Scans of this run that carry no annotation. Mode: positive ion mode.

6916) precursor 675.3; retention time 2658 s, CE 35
657.1 | 1000
619.6 | 761
631.3 | 582
529.3 | 518
643.5 | 424
648.2 | 410
480.4 | 406
615.3 | 374
456.0 | 317
546.3 | 314
658.5 | 261
400.1 | 206
331.1 | 192
594.1 | 183
409.2 | 150
349.7 | 137
661.4 | 137
361.4 | 132

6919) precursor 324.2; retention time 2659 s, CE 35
268.1 | 1000
306.1 | 48
204.1 | 34
212.1 | 31
162.0 | 16

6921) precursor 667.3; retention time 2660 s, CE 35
510.3 | 1000
635.3 | 269
649.1 | 160
631.2 | 111
617.3 | 68
452.3 | 55
650.2 | 32
591.2 | 31
498.0 | 17
478.2 | 14
599.3 | 14
511.2 | 13
496.1 | 12
505.3 | 12
607.1 | 11

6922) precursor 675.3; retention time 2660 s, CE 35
546.3 | 1000
529.0 | 973
643.1 | 921
513.4 | 703
657.3 | 679
656.3 | 604
384.0 | 581
628.2 | 505
315.2 | 484
655.3 | 450
639.1 | 445
561.3 | 410
631.4 | 389
454.9 | 364
512.2 | 353
658.4 | 268
529.7 | 234
665.0 | 219

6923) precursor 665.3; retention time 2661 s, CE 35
647.1 | 1000
508.3 | 381
510.4 | 343
633.1 | 262
615.2 | 206
417.2 | 78
477.9 | 60
629.3 | 43
509.8 | 35
597.2 | 34
653.4 | 33
496.0 | 28
584.2 | 25
321.0 | 24
655.8 | 21
608.6 | 18
645.1 | 17
497.1 | 16

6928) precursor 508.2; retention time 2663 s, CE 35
346.1 | 1000
240.1 | 633
402.0 | 119
490.2 | 14
476.1 | 11

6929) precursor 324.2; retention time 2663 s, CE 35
268.1 | 1000
306.1 | 47
212.1 | 27
204.0 | 19

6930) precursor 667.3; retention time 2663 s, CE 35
510.3 | 1000
635.3 | 231
649.3 | 128
631.2 | 99
617.3 | 68
452.4 | 41
599.1 | 33
478.1 | 23
498.0 | 16
496.0 | 14

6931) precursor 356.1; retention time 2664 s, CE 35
338.4 | 1000
165.0 | 798
147.0 | 597
337.8 | 240
314.9 | 184
346.9 | 87
311.2 | 70
162.9 | 63
309.5 | 61
150.0 | 61
336.7 | 52
239.0 | 46
179.4 | 40
293.3 | 37
335.4 | 36
161.0 | 33
271.2 | 33
143.1 | 29

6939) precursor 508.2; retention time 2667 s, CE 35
346.2 | 1000
240.1 | 677
402.1 | 102

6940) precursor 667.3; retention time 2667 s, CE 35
510.3 | 1000
635.2 | 330
649.2 | 136
631.2 | 76
617.2 | 37
452.3 | 33
478.1 | 27
607.4 | 25
623.2 | 16
496.2 | 15
599.3 | 11
616.3 | 11

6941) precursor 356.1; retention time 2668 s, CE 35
338.4 | 1000
165.0 | 660
146.9 | 484
314.7 | 82
319.4 | 59
336.9 | 58
275.1 | 52
337.6 | 51
347.2 | 50
282.4 | 46
160.9 | 46
206.8 | 41
310.6 | 41
263.5 | 40
320.3 | 38
210.3 | 38
333.1 | 30
349.7 | 29

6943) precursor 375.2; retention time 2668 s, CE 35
356.8 | 1000
253.0 | 442
271.0 | 322
235.1 | 191
338.9 | 94
329.0 | 60
345.1 | 40
343.8 | 38
331.5 | 26
368.9 | 24
358.3 | 24
217.2 | 22
330.2 | 20
320.6 | 17
346.4 | 16
303.1 | 16
340.2 | 15
255.1 | 14

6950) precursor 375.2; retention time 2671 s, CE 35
356.9 | 1000
253.1 | 413
271.0 | 206
235.0 | 187
338.9 | 101
355.4 | 20
354.4 | 18
345.1 | 16
273.0 | 16
329.8 | 15
321.2 | 12
315.1 | 11
275.3 | 11

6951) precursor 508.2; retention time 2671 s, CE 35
346.1 | 1000
240.1 | 624
402.1 | 101

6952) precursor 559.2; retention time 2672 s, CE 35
515.2 | 1000
455.3 | 301
411.2 | 290
473.1 | 77
397.2 | 71
353.3 | 69
541.3 | 24
293.0 | 12

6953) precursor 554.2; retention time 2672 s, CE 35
374.9 | 1000
356.9 | 293
536.5 | 163
519.1 | 146
253.1 | 109
235.0 | 85
271.2 | 71
189.1 | 29
535.7 | 25
545.2 | 24
274.8 | 21
522.3 | 20
537.2 | 19
465.1 | 16
338.8 | 14
457.2 | 12
432.2 | 11

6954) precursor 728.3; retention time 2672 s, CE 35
548.5 | 1000
252.9 | 853
526.1 | 436
386.6 | 270
385.9 | 142
712.2 | 139
581.3 | 134
368.9 | 128
649.8 | 122
486.5 | 120
561.8 | 115
574.1 | 111
280.3 | 108
532.1 | 100
270.8 | 95
559.4 | 93
692.2 | 79
269.3 | 72

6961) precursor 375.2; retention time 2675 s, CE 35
356.9 | 1000
253.1 | 481
271.1 | 196
235.0 | 194
339.0 | 100
325.4 | 19
328.9 | 17
320.6 | 11

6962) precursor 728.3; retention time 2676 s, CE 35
253.1 | 1000
386.6 | 762
548.9 | 718
526.0 | 507
280.9 | 289
270.9 | 205
369.1 | 184
709.2 | 160
566.5 | 159
559.9 | 158
581.5 | 146
682.8 | 143
428.9 | 137
526.8 | 118
385.7 | 102
274.5 | 99
535.4 | 95
436.4 | 95

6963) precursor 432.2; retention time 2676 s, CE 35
396.9 | 1000
306.9 | 286
414.7 | 160
378.9 | 57
288.9 | 53
306.3 | 43
413.9 | 39
162.9 | 35
144.7 | 15

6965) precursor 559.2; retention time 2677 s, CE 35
515.2 | 1000
455.2 | 292
411.2 | 263
353.2 | 81
473.3 | 69
397.2 | 68
516.2 | 17
541.3 | 12
293.1 | 12
291.1 | 11

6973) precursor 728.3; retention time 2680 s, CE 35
253.1 | 1000
548.5 | 863
386.6 | 779
270.7 | 734
526.2 | 512
566.2 | 254
709.4 | 189
573.7 | 184
679.5 | 178
546.9 | 140
705.5 | 119
225.3 | 112
280.9 | 111
695.2 | 109
368.9 | 107
529.9 | 105
262.0 | 103
572.5 | 94

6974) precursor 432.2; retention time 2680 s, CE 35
396.9 | 1000
306.9 | 332
414.8 | 144
162.9 | 48
379.0 | 44
289.0 | 42
414.2 | 39

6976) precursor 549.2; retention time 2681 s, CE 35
253.1 | 1000
270.8 | 311
536.7 | 289
531.1 | 283
177.1 | 214
386.8 | 201
310.4 | 168
503.0 | 164
158.9 | 141
309.2 | 140
513.0 | 137
280.8 | 112
415.0 | 98
505.4 | 85
397.3 | 85
514.0 | 83
443.4 | 76
528.8 | 69

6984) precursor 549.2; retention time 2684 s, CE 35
253.2 | 1000
177.0 | 981
270.7 | 799
386.7 | 523
488.6 | 293
435.4 | 263
526.4 | 258
310.3 | 245
309.3 | 211
280.8 | 210
502.8 | 183
531.4 | 176
158.9 | 169
455.2 | 163
504.5 | 154
351.4 | 149
277.3 | 143
459.2 | 122

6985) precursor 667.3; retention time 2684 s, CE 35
636.2 | 1000
635.3 | 748
510.2 | 150
511.3 | 142
453.3 | 75
452.2 | 74
618.3 | 54
617.2 | 37
496.1 | 27
650.2 | 26
478.2 | 21
632.3 | 20
497.0 | 20
649.2 | 20
479.1 | 19
600.3 | 17
591.2 | 17
631.3 | 15

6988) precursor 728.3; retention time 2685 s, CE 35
711.4 | 1000
549.2 | 964
526.1 | 898
549.8 | 774
567.3 | 683
566.4 | 665
271.1 | 425
268.0 | 418
254.0 | 410
299.0 | 403
683.2 | 389
507.2 | 378
684.1 | 354
650.8 | 333
664.8 | 324
554.3 | 317
286.9 | 314
305.3 | 310

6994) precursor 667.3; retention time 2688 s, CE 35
635.2 | 1000
510.1 | 178
452.2 | 82
617.2 | 56
496.1 | 33
478.2 | 28
591.2 | 24
631.3 | 21
649.3 | 16
599.2 | 14
575.3 | 10

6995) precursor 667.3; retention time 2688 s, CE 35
636.2 | 1000
635.3 | 611
511.2 | 141
510.2 | 136
452.3 | 78
453.2 | 78
618.2 | 64
617.2 | 30
592.3 | 24
497.1 | 23
496.0 | 22
479.1 | 21
650.2 | 19
632.3 | 17
478.2 | 16
600.2 | 15
591.2 | 13
401.2 | 13

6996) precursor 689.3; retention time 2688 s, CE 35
657.2 | 1000
613.3 | 22
474.3 | 18
658.3 | 13

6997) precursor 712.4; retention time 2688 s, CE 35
667.2 | 1000
692.3 | 935
691.7 | 398
701.2 | 169
680.3 | 148
694.0 | 147
663.8 | 110
630.6 | 82
543.4 | 77
693.0 | 77
480.8 | 55
475.5 | 51
252.0 | 45
689.2 | 34
390.8 | 33
566.3 | 32
373.9 | 32
694.9 | 29

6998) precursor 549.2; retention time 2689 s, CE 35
533.1 | 1000
253.1 | 864
407.6 | 498
310.4 | 437
386.2 | 429
387.0 | 419
177.0 | 418
503.8 | 316
274.8 | 300
503.2 | 275
281.0 | 274
464.4 | 248
428.4 | 242
224.9 | 242
416.1 | 200
517.1 | 199
435.3 | 197
309.5 | 196

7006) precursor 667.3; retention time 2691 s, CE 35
635.2 | 1000
510.2 | 167
452.3 | 87
617.3 | 63
478.1 | 34
649.2 | 31
496.0 | 31
591.3 | 20
631.3 | 14
599.3 | 13

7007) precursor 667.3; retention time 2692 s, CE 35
636.2 | 1000
635.2 | 916
510.2 | 161
511.2 | 145
452.2 | 106
453.3 | 74
618.3 | 56
617.2 | 48
496.1 | 37
592.3 | 30
649.2 | 27
478.1 | 26
479.3 | 25
591.3 | 22
497.2 | 22
632.3 | 20
650.2 | 20
631.3 | 15

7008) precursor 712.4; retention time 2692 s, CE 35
692.2 | 1000
667.1 | 240
543.3 | 97
691.6 | 52
694.1 | 47
663.8 | 33
659.9 | 33
695.3 | 26
680.3 | 21
513.3 | 20
515.4 | 15
570.7 | 14
688.2 | 12
671.2 | 11
350.7 | 11
617.2 | 11
631.4 | 10

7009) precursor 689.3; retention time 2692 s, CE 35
657.2 | 1000
613.3 | 27
474.3 | 16

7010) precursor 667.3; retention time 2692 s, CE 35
637.2 | 1000
636.5 | 132
512.2 | 116
619.3 | 62
454.3 | 57
453.3 | 51
511.2 | 48
635.2 | 29
651.2 | 28
593.2 | 26
480.2 | 25
633.1 | 23
452.2 | 20
498.1 | 19
510.2 | 17
601.2 | 16
577.3 | 11

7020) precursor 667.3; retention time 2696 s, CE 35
635.2 | 1000
510.2 | 167
452.3 | 88
617.2 | 55
591.3 | 26
478.1 | 25
649.3 | 22
496.0 | 22
631.2 | 17
599.3 | 14

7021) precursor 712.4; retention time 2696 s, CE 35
692.2 | 1000
667.2 | 300
694.3 | 73
674.5 | 48
680.4 | 47
681.4 | 44
635.3 | 35
631.3 | 34
557.4 | 33
554.2 | 22
629.8 | 20
549.2 | 20
221.2 | 19
626.5 | 18
654.3 | 17
678.8 | 15
569.0 | 15
660.2 | 13

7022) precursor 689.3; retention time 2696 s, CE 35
657.3 | 1000
613.4 | 25
474.2 | 17
517.1 | 11

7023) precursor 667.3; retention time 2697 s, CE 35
637.2 | 1000
636.4 | 211
512.2 | 128
511.1 | 67
619.2 | 57
454.2 | 55
635.5 | 50
453.3 | 46
651.2 | 28
452.3 | 24
633.2 | 22
498.1 | 22
510.2 | 22
601.2 | 21
593.3 | 18
480.2 | 18
479.2 | 13
618.2 | 12

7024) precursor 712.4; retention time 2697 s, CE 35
668.2 | 1000
695.1 | 944
693.3 | 864
681.2 | 577
556.1 | 524
667.5 | 208
695.9 | 185
636.5 | 182
574.0 | 180
542.2 | 155
645.5 | 136
524.2 | 136
463.2 | 122
604.3 | 121
647.3 | 102
660.2 | 94
477.2 | 94
535.1 | 92

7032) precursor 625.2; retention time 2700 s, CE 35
317.1 | 1000
479.1 | 173
462.9 | 20
478.4 | 18

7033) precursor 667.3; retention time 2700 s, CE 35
637.3 | 1000
636.3 | 124
512.2 | 115
511.1 | 63
619.1 | 62
454.2 | 62
453.2 | 33
651.0 | 32
480.1 | 23
635.2 | 22
593.3 | 20
601.2 | 20
633.2 | 20
498.1 | 16
452.2 | 16
510.1 | 12
497.2 | 12

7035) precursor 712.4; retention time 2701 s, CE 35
668.3 | 1000
693.3 | 346
695.3 | 334
700.2 | 311
680.5 | 226
646.5 | 214
694.4 | 213
556.0 | 178
524.6 | 177
691.3 | 168
683.1 | 166
385.3 | 146
635.7 | 141
682.1 | 137
580.5 | 133
696.4 | 131
698.8 | 110
681.2 | 108

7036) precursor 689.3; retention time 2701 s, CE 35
658.3 | 1000
657.2 | 559
614.4 | 24
475.3 | 17
659.2 | 15
613.3 | 15
345.1 | 13
474.2 | 13
516.9 | 12

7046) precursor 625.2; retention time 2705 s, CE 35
317.1 | 1000
479.0 | 197
462.9 | 15

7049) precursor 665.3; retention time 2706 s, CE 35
647.1 | 1000
615.2 | 155
633.1 | 80
510.2 | 33
317.1 | 22

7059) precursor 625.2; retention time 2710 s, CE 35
317.1 | 1000
479.0 | 203
463.0 | 16

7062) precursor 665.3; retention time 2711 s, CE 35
647.1 | 1000
615.2 | 209
633.1 | 131
317.2 | 21
510.2 | 20

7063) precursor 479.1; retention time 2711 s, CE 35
317.1 | 1000
338.1 | 365
337.2 | 309
339.2 | 129
461.0 | 65
294.2 | 64
460.2 | 52
340.2 | 21
443.0 | 18
434.2 | 16
470.3 | 15
419.3 | 15
320.1 | 13

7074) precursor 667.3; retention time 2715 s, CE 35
636.3 | 1000
635.4 | 527
511.2 | 443
510.2 | 305
453.2 | 94
618.3 | 69
452.2 | 68
479.2 | 61
478.1 | 57
632.2 | 48
650.2 | 44
496.0 | 44
497.1 | 38
600.2 | 31
592.4 | 27
617.1 | 26
608.1 | 26
631.2 | 24

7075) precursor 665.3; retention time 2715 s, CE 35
647.1 | 1000
615.2 | 217
633.2 | 120
632.5 | 14
510.2 | 13

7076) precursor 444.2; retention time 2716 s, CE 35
416.2 | 1000
426.2 | 909
353.5 | 551
354.7 | 544
264.8 | 446
399.5 | 352
337.8 | 342
424.1 | 309
417.2 | 188
414.9 | 157
315.4 | 149
400.5 | 110
380.5 | 78
402.7 | 70

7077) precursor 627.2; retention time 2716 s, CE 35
317.1 | 1000
319.1 | 747
318.0 | 733
481.1 | 414
559.7 | 117
465.1 | 110
480.2 | 85
462.9 | 79
599.1 | 62
595.6 | 50
609.3 | 48
302.0 | 40
303.2 | 35
498.3 | 35
478.9 | 31
314.9 | 24
563.0 | 24
610.2 | 23

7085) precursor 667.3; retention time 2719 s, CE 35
635.2 | 1000
510.2 | 474
452.2 | 88
478.1 | 73
617.1 | 56
496.0 | 44
649.2 | 44
631.2 | 38
599.3 | 27
337.1 | 25
607.2 | 22
401.2 | 19
575.3 | 16
591.3 | 14
648.1 | 12

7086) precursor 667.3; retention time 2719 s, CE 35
636.2 | 1000
635.2 | 733
510.2 | 425
511.2 | 369
452.3 | 86
453.3 | 76
618.3 | 63
478.1 | 62
479.2 | 57
632.2 | 46
650.2 | 41
617.2 | 39
631.2 | 35
497.1 | 34
496.0 | 31
608.3 | 29
649.2 | 29
600.3 | 28

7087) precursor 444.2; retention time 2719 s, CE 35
432.7 | 1000
264.7 | 551
426.3 | 519
369.9 | 465
279.2 | 429
322.5 | 395
167.9 | 306
277.3 | 259
260.3 | 165
152.8 | 147
342.0 | 139
249.8 | 112
401.3 | 103
303.3 | 86

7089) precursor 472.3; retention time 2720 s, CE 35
247.0 | 1000
264.8 | 689
229.1 | 165
201.1 | 47
187.1 | 42
205.1 | 16
203.1 | 16
173.2 | 15

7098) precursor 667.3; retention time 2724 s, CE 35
635.2 | 1000
510.1 | 455
452.3 | 99
478.2 | 75
617.2 | 56
648.2 | 54
649.2 | 48
631.2 | 36
496.0 | 35
599.3 | 25
337.3 | 24
591.1 | 21
607.3 | 19
575.2 | 18
401.2 | 16
616.4 | 14

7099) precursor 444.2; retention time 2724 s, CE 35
427.0 | 1000
281.1 | 719
425.9 | 434
265.1 | 359
373.1 | 271
384.5 | 242
413.2 | 208
399.1 | 198
325.8 | 182
402.8 | 181
266.3 | 173
416.0 | 171
430.2 | 155
353.7 | 146
310.4 | 138
352.2 | 120
263.2 | 111

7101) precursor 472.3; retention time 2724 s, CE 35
247.0 | 1000
264.8 | 727
229.1 | 194
201.1 | 51
187.1 | 43
426.5 | 19
203.1 | 17
173.0 | 15
191.1 | 15
219.2 | 12

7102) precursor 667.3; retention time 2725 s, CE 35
636.2 | 1000
511.2 | 357
635.3 | 320
510.2 | 255
453.2 | 66
452.2 | 53
479.1 | 49
650.3 | 48
618.1 | 44
632.3 | 43
497.1 | 38
478.1 | 37
600.2 | 36
496.0 | 30
608.3 | 20
576.3 | 18
337.1 | 18
631.3 | 16

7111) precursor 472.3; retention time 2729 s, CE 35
247.0 | 1000
264.9 | 656
229.1 | 198
201.2 | 52
187.0 | 36
203.2 | 22
173.1 | 15
191.1 | 12
409.1 | 12

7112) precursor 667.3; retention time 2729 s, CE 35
635.3 | 1000
510.2 | 454
649.2 | 100
452.2 | 88
478.1 | 71
617.3 | 57
648.2 | 48
496.2 | 44
631.2 | 43
599.3 | 30
607.2 | 29
591.2 | 27
337.2 | 20
575.2 | 18
401.1 | 15

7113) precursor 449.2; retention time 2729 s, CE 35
287.1 | 1000

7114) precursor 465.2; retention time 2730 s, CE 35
303.0 | 1000
447.3 | 59
405.1 | 26
446.6 | 26
305.6 | 25
307.1 | 16
384.3 | 15
335.3 | 15
147.0 | 15
420.3 | 14
316.1 | 13
437.1 | 13
288.9 | 12

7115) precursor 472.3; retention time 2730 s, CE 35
248.0 | 1000
265.9 | 768
247.0 | 581
264.8 | 491
229.1 | 179
230.1 | 155
203.8 | 43
427.6 | 37
455.1 | 37
410.2 | 33
413.3 | 31
188.0 | 29
202.0 | 23
329.2 | 22
201.0 | 22
173.1 | 20
187.2 | 19
173.9 | 16

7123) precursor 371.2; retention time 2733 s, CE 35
209.0 | 1000
151.0 | 81
353.3 | 57
191.1 | 43
193.2 | 38
352.6 | 37
165.1 | 36
132.9 | 14
335.2 | 14
362.0 | 12

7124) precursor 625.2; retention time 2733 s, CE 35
317.0 | 1000
479.0 | 243
463.1 | 21

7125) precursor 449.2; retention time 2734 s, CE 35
287.1 | 1000

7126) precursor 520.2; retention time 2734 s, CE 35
373.2 | 1000
391.1 | 179
502.2 | 87
288.2 | 53
270.1 | 22
179.0 | 19
355.1 | 18
308.1 | 16
445.2 | 11

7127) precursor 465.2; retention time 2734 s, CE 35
303.1 | 1000
447.2 | 98
400.6 | 80
285.3 | 61
419.2 | 51
446.6 | 43
239.1 | 36
455.8 | 34
359.2 | 33
184.9 | 25
421.3 | 24
405.3 | 19
305.3 | 17
445.2 | 16
347.3 | 15
257.0 | 15
367.1 | 15
335.0 | 15

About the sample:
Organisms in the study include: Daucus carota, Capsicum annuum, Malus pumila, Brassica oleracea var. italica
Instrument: LTQ-FT (Thermo Fisher Scientific)
Sample: organism: Cucurbita maxima; isolate: KDRI2022_SE62_KP014; tissue: fruit
Project: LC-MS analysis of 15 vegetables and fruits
